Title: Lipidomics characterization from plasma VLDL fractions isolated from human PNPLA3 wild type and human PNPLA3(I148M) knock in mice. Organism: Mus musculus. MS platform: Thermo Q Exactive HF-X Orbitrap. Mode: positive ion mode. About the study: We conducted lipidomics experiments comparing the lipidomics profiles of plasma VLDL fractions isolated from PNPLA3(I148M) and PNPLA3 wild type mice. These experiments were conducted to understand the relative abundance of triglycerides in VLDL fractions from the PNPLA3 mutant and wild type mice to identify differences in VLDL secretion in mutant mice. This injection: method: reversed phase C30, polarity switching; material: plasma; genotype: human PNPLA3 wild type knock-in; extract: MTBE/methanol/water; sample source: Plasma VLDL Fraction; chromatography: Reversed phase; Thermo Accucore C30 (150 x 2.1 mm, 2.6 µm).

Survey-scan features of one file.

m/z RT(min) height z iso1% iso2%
311.2187 25.51 4.5e5 - - -
275.1614 25.51 3.5e5 - - -
321.1782 25.51 2.2e5 - - -
202.1915 25.51 1.8e5 - - -
222.1715 25.51 1.5e5 - - -
384.2867 25.51 1.3e5 - - -
321.0360 25.51 1.2e5 - - -
292.1515 25.53 4.7e5 - - -
259.1876 25.53 3.6e5 - - -
254.1974 25.53 1.9e5 - - -
225.1542 25.53 1.6e5 - - -
273.1921 25.54 2.7e5 - - -
360.1580 25.54 2.1e5 - - -
383.2514 25.54 1.6e5 - - -
214.1664 25.57 1.6e5 - - -
259.1764 25.57 1.5e5 - - -
349.1730 25.57 1.3e5 - - -
272.1835 25.57 1.3e5 - - -
225.1579 25.62 4.4e5 - - -
359.2151 25.62 2.1e5 - - -
225.2318 25.62 1.5e5 - - -
225.1606 25.63 4.6e5 - - -
288.1781 25.63 4.0e5 - - -
302.1933 25.63 2.5e5 - - -
294.1670 25.63 2.4e5 - - -
230.1612 25.63 2.2e5 - - -
314.1930 25.63 1.8e5 - - -
205.0749 25.63 1.3e5 - - -
225.2357 25.63 1.2e5 - - -
285.2032 25.65 2.0e5 - - -
367.2202 25.65 1.5e5 - - -
274.1657 25.65 1.2e5 - - -
261.1667 25.68 1.7e5 - - -
227.1973 25.68 1.4e5 - - -
301.1980 25.70 1.8e5 - - -
260.1834 25.71 1.6e5 - - -
242.1613 25.72 3.0e5 - - -
316.0016 25.72 2.3e5 - - -
248.1615 25.72 1.3e5 - - -
218.0715 25.75 2.8e5 - - -
399.2445 25.75 1.6e5 - - -
248.1058 25.77 2.0e5 - - -
256.0868 25.79 6.2e5 - - -
201.0084 25.79 5.5e5 - - -
224.0119 25.79 4.5e5 - - -
228.0075 25.79 3.4e5 - - -
223.9886 25.79 2.5e5 - - -
753.6138 25.79 1.2e5 - - -
323.9315 25.80 1.7e5 - - -
245.0543 25.82 4.0e5 - - -
227.0905 25.82 3.5e5 - - -
296.9707 25.82 2.6e5 - - -
351.1285 25.82 2.2e5 - - -
294.1110 25.82 1.8e5 - - -
247.0498 25.86 1.6e5 - - -
226.0499 25.91 1.2e5 - - -
225.0655 25.94 2.3e5 - - -
223.0701 25.95 5.7e5 - - -
228.0076 26.20 3.0e5 - - -
261.0659 27.45 4.9e5 - - -
256.0868 27.45 2.5e5 - - -
201.0084 27.45 2.4e5 - - -
286.0245 27.45 1.8e5 - - -
305.1571 27.88 1.7e5 - - -
